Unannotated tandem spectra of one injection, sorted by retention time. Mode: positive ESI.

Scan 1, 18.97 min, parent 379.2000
195.012/3%; 196.036/3%; 219.127/5%; 267.030/2%; 304.257/2%; 309.187/2%; 315.279/2%; 321.114/3%; 323.123/100%; 333.174/4%; 343.198/31%; 344.247/4%; 346.171/11%; 347.164/25%; 351.171/14%; 360.185/3%; 361.201/28%; 362.171/3%

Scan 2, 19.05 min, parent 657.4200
259.230/6%; 260.194/4%; 299.247/7%; 341.360/6%; 572.324/4%; 583.435/5%; 597.330/8%; 599.178/9%; 600.312/3%; 601.356/14%; 602.408/4%; 611.405/10%; 621.453/5%; 622.424/5%; 627.337/16%; 639.314/100%; 640.246/41%; 641.418/4%

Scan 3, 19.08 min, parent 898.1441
339.950/12%; 496.110/2%; 524.090/100%; 524.727/4%; 542.098/10%; 837.591/2%; 881.092/14%

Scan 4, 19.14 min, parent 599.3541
259.111/18%; 313.227/54%; 339.205/10%; 377.223/7%; 470.234/15%; 525.343/7%; 526.319/9%; 529.413/8%; 539.448/7%; 543.284/42%; 553.316/7%; 563.390/17%; 569.362/8%; 581.337/100%; 582.278/93%; 590.292/9%; 591.007/9%; 599.354/50%

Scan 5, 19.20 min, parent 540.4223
149.059/2%; 195.073/22%; 225.049/2%; 270.238/6%; 281.136/55%; 282.113/2%; 310.152/2%; 340.196/2%; 342.168/2%; 358.184/87%; 359.067/3%; 492.415/3%; 496.520/3%; 522.382/36%; 523.376/16%; 540.429/100%

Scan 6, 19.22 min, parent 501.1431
127.111/2%; 233.150/8%; 270.277/3%; 279.189/2%; 303.228/13%; 304.283/6%; 315.228/4%; 349.269/65%; 382.234/2%; 385.306/4%; 431.346/100%; 465.269/4%

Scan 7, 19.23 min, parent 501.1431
288.274/3%; 304.273/5%; 349.275/11%; 397.285/3%; 398.294/3%; 427.345/3%; 431.368/100%; 445.260/8%; 454.364/2%; 455.342/3%; 465.278/6%; 482.354/4%; 483.352/15%; 484.261/49%

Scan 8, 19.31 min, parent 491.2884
183.041/9%; 193.122/16%; 221.089/35%; 239.113/24%; 379.133/2%; 389.223/4%; 391.218/3%; 399.200/3%; 407.187/3%; 417.200/24%; 421.244/2%; 435.212/100%; 447.294/13%; 455.286/16%; 463.293/2%; 473.256/69%

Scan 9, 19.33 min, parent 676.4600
183.998/43%; 477.153/7%; 529.297/4%; 545.296/17%; 546.280/76%; 547.301/59%; 563.255/9%; 564.269/31%; 584.459/4%; 585.358/13%; 601.695/10%; 602.438/56%; 603.375/100%; 604.237/4%; 620.321/5%; 641.415/30%; 658.477/26%; 659.423/91%

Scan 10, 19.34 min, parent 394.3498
337.002/5%; 338.016/13%; 376.241/14%; 377.290/100%

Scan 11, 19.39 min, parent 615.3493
259.205/24%; 395.280/6%; 409.289/4%; 415.293/6%; 416.284/6%; 442.316/4%; 517.415/4%; 541.332/4%; 555.326/5%; 559.306/21%; 571.550/4%; 580.364/5%; 585.458/6%; 597.320/100%; 598.274/56%; 598.915/5%; 606.249/5%; 607.148/6%

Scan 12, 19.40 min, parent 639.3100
219.173/78%; 337.022/9%; 338.025/6%; 339.027/4%; 393.084/12%; 394.087/16%; 395.089/8%; 470.118/7%; 471.121/6%; 525.178/11%; 526.181/51%; 527.184/48%; 527.297/15%; 581.239/9%; 582.244/75%; 583.246/100%; 583.358/23%; 639.315/8%

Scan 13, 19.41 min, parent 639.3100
526.255/3%; 527.315/5%; 581.497/16%; 582.352/100%; 583.263/65%

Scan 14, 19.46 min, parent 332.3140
74.077/7%; 86.048/3%; 118.078/3%; 122.056/100%; 244.227/4%; 261.129/5%; 270.324/7%; 271.308/3%; 276.160/3%; 284.270/99%; 285.149/2%; 288.221/3%; 296.269/5%; 313.246/5%; 314.295/75%; 315.227/5%

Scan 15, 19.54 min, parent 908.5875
493.305/17%; 552.265/27%; 617.351/18%; 648.600/64%; 772.586/19%; 799.251/16%; 817.656/17%; 823.486/30%; 847.490/15%; 848.677/21%; 852.188/31%; 862.349/22%; 864.640/17%; 872.392/17%; 873.501/30%; 874.392/62%; 890.435/100%; 891.729/99%

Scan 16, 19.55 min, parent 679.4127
184.057/4%; 401.251/10%; 619.465/8%; 623.430/4%; 649.386/4%; 661.382/13%; 662.496/100%

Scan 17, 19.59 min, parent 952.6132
476.685/9%; 516.314/7%; 566.731/8%; 677.235/8%; 693.428/11%; 722.054/8%; 798.795/9%; 865.427/8%; 867.565/23%; 878.300/10%; 892.527/12%; 896.695/37%; 907.635/7%; 909.571/9%; 916.522/19%; 917.561/35%; 934.596/62%; 935.622/100%

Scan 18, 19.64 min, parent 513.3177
135.017/9%; 191.041/13%; 209.067/55%; 221.145/7%; 265.144/24%; 288.263/9%; 341.139/26%; 415.318/7%; 421.336/7%; 439.342/6%; 457.227/100%; 467.319/11%; 469.302/19%; 477.288/9%; 494.363/28%; 495.347/76%; 496.328/36%; 504.612/11%

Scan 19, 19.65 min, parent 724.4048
361.345/31%; 364.253/100%; 539.553/5%; 583.528/6%; 588.423/4%; 626.648/6%; 637.446/5%; 663.694/4%; 664.593/10%; 665.475/4%; 668.404/9%; 681.543/5%; 688.393/4%; 689.482/12%; 690.615/4%; 694.287/26%; 706.576/45%; 707.492/59%

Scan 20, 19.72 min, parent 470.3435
226.211/3%; 270.253/52%; 288.205/9%; 316.346/3%; 413.056/5%; 414.091/21%; 415.102/4%; 432.297/2%; 452.342/100%; 453.328/8%; 470.345/95%

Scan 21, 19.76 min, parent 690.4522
505.230/10%; 543.395/9%; 561.269/93%; 561.943/4%; 599.376/19%; 617.288/100%; 618.170/4%; 631.507/3%; 655.389/5%; 672.512/8%; 673.519/12%; 681.610/10%

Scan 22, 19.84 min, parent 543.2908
195.082/16%; 196.081/15%; 221.071/25%; 281.120/23%; 282.156/39%; 283.162/34%; 323.165/13%; 358.215/23%; 359.232/83%; 360.226/100%; 361.221/15%; 365.179/37%; 381.187/20%; 413.267/10%; 487.239/77%; 524.613/11%; 525.437/28%; 526.376/16%

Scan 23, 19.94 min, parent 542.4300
149.062/4%; 195.073/37%; 196.078/29%; 197.062/5%; 281.121/63%; 282.123/71%; 283.133/18%; 311.150/3%; 341.189/3%; 358.193/57%; 359.199/100%; 360.165/34%; 367.173/4%; 493.419/4%; 523.418/6%; 524.435/7%; 525.368/10%; 542.432/80%

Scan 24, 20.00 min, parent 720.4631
183.987/77%; 259.102/11%; 535.484/15%; 543.336/12%; 579.601/14%; 581.301/6%; 599.398/30%; 617.580/6%; 637.395/89%; 650.354/8%; 655.368/100%; 657.263/5%; 671.474/12%; 684.481/50%; 685.490/6%; 702.513/57%; 703.537/15%; 708.789/6%

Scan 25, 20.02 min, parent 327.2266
133.087/10%; 135.134/9%; 177.182/6%; 215.140/8%; 221.118/8%; 245.222/6%; 250.984/30%; 253.232/9%; 267.230/8%; 271.126/65%; 281.212/20%; 283.222/8%; 285.179/13%; 291.238/8%; 299.251/25%; 309.206/100%; 310.289/7%; 327.230/70%

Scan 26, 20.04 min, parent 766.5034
177.031/100%; 184.105/5%; 221.077/6%; 279.149/2%; 291.178/8%; 309.125/5%; 335.291/5%; 625.518/14%; 705.570/3%; 706.503/25%; 707.524/3%; 730.676/2%; 731.633/3%; 748.413/8%; 749.516/89%

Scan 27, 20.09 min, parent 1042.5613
289.147/15%; 493.253/42%; 573.352/16%; 737.415/2%; 777.421/100%; 857.494/29%; 909.525/6%; 927.534/6%; 1025.484/11%

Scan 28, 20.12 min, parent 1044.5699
289.139/9%; 290.145/11%; 493.318/23%; 494.246/38%; 495.227/24%; 574.338/7%; 777.525/13%; 778.419/46%; 779.417/100%; 858.470/12%; 859.483/48%; 911.526/4%; 929.481/8%; 971.563/5%; 1008.871/4%; 1009.679/7%; 1026.650/6%; 1027.674/17%

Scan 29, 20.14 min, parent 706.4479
184.011/68%; 185.152/5%; 349.225/3%; 521.203/16%; 559.335/14%; 565.441/7%; 577.268/100%; 580.456/5%; 615.010/5%; 632.738/4%; 633.361/13%; 661.942/5%; 670.514/7%; 671.475/9%; 678.497/4%; 688.389/37%; 689.417/36%; 697.154/5%

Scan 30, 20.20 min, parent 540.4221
139.008/2%; 149.053/4%; 151.062/3%; 167.081/3%; 195.067/38%; 253.099/2%; 281.100/78%; 282.051/3%; 358.193/25%; 492.399/4%; 496.378/3%; 522.410/4%; 523.406/9%; 540.415/100%

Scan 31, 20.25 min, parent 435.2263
305.072/4%; 323.099/18%; 361.160/24%; 379.155/100%; 417.221/13%

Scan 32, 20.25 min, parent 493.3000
135.080/25%; 184.072/100%; 195.137/20%; 209.116/9%; 281.173/7%; 324.105/7%; 324.215/24%; 325.109/8%; 325.218/6%; 362.157/6%; 363.160/8%; 380.168/26%; 381.171/43%; 385.306/4%; 419.222/11%; 436.229/15%; 437.233/54%; 493.296/56%

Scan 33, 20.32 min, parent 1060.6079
251.138/9%; 265.179/7%; 493.345/3%; 535.362/20%; 549.409/23%; 609.375/3%; 777.402/4%; 779.476/3%; 819.453/100%; 833.480/94%; 875.514/3%; 892.381/2%; 975.506/2%; 1000.674/2%; 1007.802/2%; 1025.694/3%; 1042.596/6%; 1043.660/23%

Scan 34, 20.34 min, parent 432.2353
270.280/11%; 273.289/7%; 288.327/7%; 289.122/32%; 316.346/5%; 320.907/12%; 322.953/8%; 344.037/5%; 349.291/17%; 350.209/8%; 361.235/8%; 375.264/5%; 376.201/12%; 397.313/5%; 403.354/7%; 414.266/34%; 415.239/100%; 423.496/6%

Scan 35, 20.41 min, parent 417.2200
119.033/21%; 120.051/16%; 121.060/7%; 129.024/28%; 157.078/10%; 288.255/10%; 297.102/11%; 305.128/8%; 311.068/7%; 315.224/12%; 329.177/13%; 335.209/10%; 347.166/10%; 361.153/100%; 389.223/63%; 398.436/8%; 399.254/56%; 400.218/7%

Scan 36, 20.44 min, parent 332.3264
91.054/48%; 97.007/34%; 116.975/35%; 122.080/62%; 160.192/36%; 202.910/34%; 240.267/100%

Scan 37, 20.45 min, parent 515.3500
386.158/5%; 441.259/24%; 442.244/100%; 459.223/4%; 497.399/5%; 498.311/12%

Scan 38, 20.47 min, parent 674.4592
184.003/32%; 475.309/20%; 489.331/7%; 507.353/8%; 545.319/52%; 583.417/16%; 601.295/84%; 614.493/8%; 615.446/10%; 636.221/5%; 638.469/6%; 639.460/41%; 644.424/8%; 655.657/8%; 656.318/55%; 657.358/100%; 658.084/7%; 674.468/24%

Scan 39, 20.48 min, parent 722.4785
177.000/100%; 177.804/2%; 221.098/3%; 291.168/7%; 309.113/2%; 335.162/4%; 662.447/11%; 704.488/6%; 705.484/58%

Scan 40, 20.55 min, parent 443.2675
155.163/2%; 270.237/4%; 288.282/12%; 289.223/4%; 316.291/2%; 317.186/2%; 331.185/2%; 369.212/4%; 373.148/3%; 386.261/5%; 387.213/100%; 388.207/13%; 397.321/3%; 407.281/3%; 415.320/3%; 424.356/4%; 425.309/31%; 426.338/3%

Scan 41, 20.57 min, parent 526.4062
183.998/4%; 195.039/2%; 211.031/51%; 212.026/2%; 267.089/25%; 268.092/2%; 270.204/2%; 326.166/4%; 344.165/30%; 385.240/9%; 470.189/3%; 478.385/8%; 482.363/8%; 483.288/2%; 507.437/4%; 508.362/16%; 509.356/9%; 526.400/100%

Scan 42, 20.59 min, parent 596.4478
141.026/3%; 237.058/5%; 281.097/20%; 286.241/2%; 293.099/3%; 304.214/3%; 337.157/100%; 338.144/5%; 414.206/22%; 578.329/7%; 579.339/3%; 596.453/24%

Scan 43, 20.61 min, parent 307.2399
145.035/16%; 195.068/15%; 201.106/60%; 249.118/3%; 251.054/100%; 289.185/6%; 290.169/2%

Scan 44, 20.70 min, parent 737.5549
184.047/14%; 291.248/22%; 472.300/21%; 552.508/33%; 591.253/14%; 597.355/14%; 625.389/14%; 639.520/39%; 663.382/17%; 677.570/17%; 679.052/20%; 681.465/38%; 691.497/22%; 693.572/15%; 694.435/18%; 702.624/29%; 719.437/100%; 720.420/95%

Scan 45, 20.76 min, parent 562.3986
303.164/50%; 364.247/14%; 380.143/52%; 390.253/53%; 401.163/8%; 419.198/9%; 421.282/15%; 426.358/8%; 461.332/19%; 475.206/18%; 503.288/18%; 506.339/16%; 518.375/9%; 526.466/8%; 527.336/23%; 544.389/100%; 545.394/60%; 553.586/16%

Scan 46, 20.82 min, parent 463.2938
333.141/3%; 351.145/5%; 389.226/68%; 407.213/100%; 407.818/5%; 445.279/58%

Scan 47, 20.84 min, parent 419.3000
147.027/11%; 148.027/7%; 203.099/77%; 204.076/84%; 259.165/28%; 260.159/62%; 345.180/3%; 346.156/5%; 356.251/6%; 363.158/100%; 401.232/6%

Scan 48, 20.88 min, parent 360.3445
122.054/3%; 233.159/3%; 234.115/7%; 248.152/3%; 270.299/4%; 276.205/3%; 286.289/3%; 298.286/24%; 299.260/3%; 304.270/100%; 305.028/4%; 314.351/4%; 324.292/4%; 342.274/48%; 343.169/10%; 360.349/100%

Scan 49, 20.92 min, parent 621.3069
415.140/2%; 565.280/100%; 566.278/23%; 603.418/2%

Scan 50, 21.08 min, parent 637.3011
147.116/3%; 184.072/51%; 185.076/4%; 219.173/2%; 239.045/3%; 259.168/17%; 337.022/16%; 393.084/26%; 469.114/13%; 525.177/70%; 581.239/100%; 637.302/5%

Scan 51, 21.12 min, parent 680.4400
177.034/18%; 178.039/13%; 178.997/4%; 184.002/100%; 184.899/5%; 495.460/6%; 539.460/3%; 620.459/3%; 624.498/4%; 644.411/3%; 645.356/6%; 662.451/29%; 663.431/33%; 671.588/3%

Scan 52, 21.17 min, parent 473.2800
151.091/3%; 163.077/3%; 311.112/37%; 323.107/7%; 361.154/2%; 365.183/2%; 389.194/100%; 389.858/4%; 399.207/9%; 403.164/2%; 417.198/31%; 455.262/28%

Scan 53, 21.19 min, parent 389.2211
129.024/17%; 137.017/6%; 245.147/5%; 263.182/5%; 270.256/11%; 298.282/15%; 314.270/5%; 315.176/31%; 332.279/52%; 333.181/100%; 334.142/5%; 343.298/9%; 353.242/9%; 361.280/8%; 370.380/11%; 371.258/55%; 372.264/9%; 389.217/82%

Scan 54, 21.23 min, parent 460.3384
129.099/2%; 233.143/2%; 288.244/2%; 316.370/2%; 387.197/78%; 400.369/2%; 403.186/5%; 404.203/31%; 417.262/9%; 442.360/18%; 443.293/100%; 445.217/4%

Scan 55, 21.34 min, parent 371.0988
91.057/12%; 266.998/5%; 268.977/8%; 281.049/3%; 285.008/100%; 299.061/5%; 313.178/5%; 315.114/6%; 315.157/58%; 343.263/3%; 353.248/3%; 355.068/38%; 371.098/4%

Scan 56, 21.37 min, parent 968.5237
289.150/9%; 419.256/9%; 475.282/10%; 493.332/6%; 573.429/17%; 632.420/3%; 703.383/100%; 741.512/5%; 759.402/3%; 817.531/23%; 835.555/6%; 853.423/3%; 857.458/42%; 912.758/4%; 922.408/4%; 933.534/6%; 950.628/14%; 951.645/42%

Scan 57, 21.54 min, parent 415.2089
91.054/3%; 119.062/100%; 127.001/7%; 133.014/5%; 247.055/3%; 270.266/5%; 277.104/7%; 279.174/4%; 295.087/29%; 298.306/2%; 359.180/2%; 397.273/7%

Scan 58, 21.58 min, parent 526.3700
104.070/3%; 104.106/45%; 105.110/14%; 184.072/100%; 185.076/35%; 186.077/19%; 211.095/13%; 267.157/3%; 270.277/15%; 271.281/19%; 272.284/2%; 288.288/2%; 289.291/3%; 342.305/2%; 344.204/3%; 507.365/3%; 508.362/8%

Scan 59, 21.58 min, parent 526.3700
184.018/25%; 185.006/8%; 185.996/2%; 270.227/4%; 271.258/6%; 385.273/3%; 506.490/4%; 507.375/100%; 508.365/69%; 509.358/5%

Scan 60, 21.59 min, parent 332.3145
91.054/1%; 118.086/1%; 122.081/13%; 240.268/4%; 270.278/1%; 284.294/12%; 314.305/2%; 332.312/100%

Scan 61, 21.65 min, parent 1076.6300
265.148/6%; 266.157/5%; 328.235/2%; 549.332/11%; 550.334/21%; 551.320/14%; 717.464/3%; 741.460/2%; 742.499/2%; 833.519/10%; 834.491/59%; 835.511/100%; 1021.719/3%; 1040.911/3%; 1041.668/7%; 1059.522/21%

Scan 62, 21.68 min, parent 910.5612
283.065/18%; 509.213/24%; 626.222/4%; 627.604/4%; 628.559/5%; 649.574/15%; 650.568/100%; 652.265/4%; 707.427/6%; 725.399/50%; 763.501/21%; 781.410/94%; 819.495/35%; 837.548/67%; 874.603/4%; 875.627/20%; 892.720/14%; 893.710/11%

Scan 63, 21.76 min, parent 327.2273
133.015/7%; 135.073/9%; 175.020/6%; 177.128/7%; 239.179/6%; 245.085/8%; 250.942/29%; 253.231/8%; 257.208/7%; 267.191/16%; 271.118/96%; 281.167/17%; 285.160/15%; 291.223/12%; 298.308/32%; 299.238/54%; 308.296/9%; 309.204/100%

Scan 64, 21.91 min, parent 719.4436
267.068/2%; 366.175/3%; 368.121/3%; 460.118/2%; 478.133/5%; 488.210/20%; 516.205/12%; 534.175/19%; 544.270/100%; 544.946/4%; 572.273/2%; 590.255/4%; 600.358/20%; 638.384/4%; 656.417/10%

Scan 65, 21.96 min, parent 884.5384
283.088/12%; 510.022/16%; 623.586/33%; 624.589/73%; 625.572/23%; 643.366/13%; 698.333/13%; 699.518/33%; 737.374/17%; 764.668/11%; 793.461/16%; 797.528/24%; 840.588/15%; 848.641/19%; 849.567/31%; 866.533/100%; 867.483/34%; 876.018/13%

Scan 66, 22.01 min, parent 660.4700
159.079/3%; 184.072/100%; 251.126/12%; 252.130/13%; 253.131/5%; 307.188/7%; 308.192/10%; 309.194/6%; 351.203/3%; 352.206/4%; 364.252/2%; 400.181/4%; 401.184/4%; 418.196/2%; 419.194/3%

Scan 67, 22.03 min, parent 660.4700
184.005/26%; 474.304/9%; 475.299/9%; 513.357/9%; 529.317/8%; 530.347/49%; 531.309/100%; 537.270/12%; 586.346/7%; 587.400/32%; 614.407/7%; 617.470/5%; 624.771/5%; 625.475/17%; 630.518/13%; 642.464/26%; 643.454/26%; 651.424/5%

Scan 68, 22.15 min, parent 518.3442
262.220/34%; 389.222/18%; 429.318/7%; 444.749/14%; 445.375/31%; 459.291/21%; 461.352/22%; 462.290/55%; 463.212/8%; 472.310/27%; 473.430/8%; 482.304/11%; 483.332/23%; 488.445/8%; 499.335/11%; 500.435/100%; 501.349/63%; 507.582/10%

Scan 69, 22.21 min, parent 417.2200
119.042/4%; 120.021/2%; 121.066/2%; 129.032/20%; 297.102/7%; 305.076/3%; 311.129/8%; 323.113/4%; 343.150/3%; 347.141/7%; 361.143/100%; 375.163/6%; 389.199/78%; 389.818/4%; 399.241/22%

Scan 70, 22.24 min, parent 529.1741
155.065/6%; 329.195/3%; 339.985/7%; 387.278/4%; 388.276/4%; 455.328/11%; 456.381/3%; 472.356/2%; 473.282/54%; 510.501/7%; 512.014/100%; 512.671/3%

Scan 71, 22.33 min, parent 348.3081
89.091/17%; 133.065/19%; 134.054/13%; 151.054/100%; 152.035/38%; 222.185/5%; 259.159/4%; 260.206/7%; 277.163/6%; 278.204/22%; 279.146/5%; 286.243/40%; 291.328/7%; 292.151/15%; 302.204/3%; 313.353/5%; 330.204/43%; 331.248/42%

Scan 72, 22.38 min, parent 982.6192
671.414/7%; 771.465/4%; 891.632/3%; 908.585/2%; 909.709/4%; 929.514/2%; 947.582/100%; 964.751/8%; 965.614/70%

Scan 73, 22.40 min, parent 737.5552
184.084/22%; 263.259/58%; 453.172/15%; 471.136/13%; 475.422/13%; 552.497/29%; 562.370/11%; 596.463/11%; 639.542/63%; 677.473/31%; 681.408/18%; 691.454/12%; 693.470/21%; 701.490/15%; 702.506/16%; 707.450/32%; 719.443/100%; 720.480/62%

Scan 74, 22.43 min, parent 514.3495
270.307/10%; 271.239/2%; 288.236/4%; 385.172/6%; 441.237/100%; 443.388/4%; 458.318/4%; 495.468/3%; 496.470/9%; 497.306/46%; 505.145/3%; 506.029/3%

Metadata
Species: Homo sapiens
Acquired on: LTQ Orbitrap Velos
Preparation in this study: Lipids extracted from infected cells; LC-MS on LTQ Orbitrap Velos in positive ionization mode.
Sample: strain: 2B4; treatment: mock infection; method: lipidomics, positive ionization, LTQ Orbitrap Velos; time: 36 h post-infection; dose: MOI 5; material: cells
Dataset: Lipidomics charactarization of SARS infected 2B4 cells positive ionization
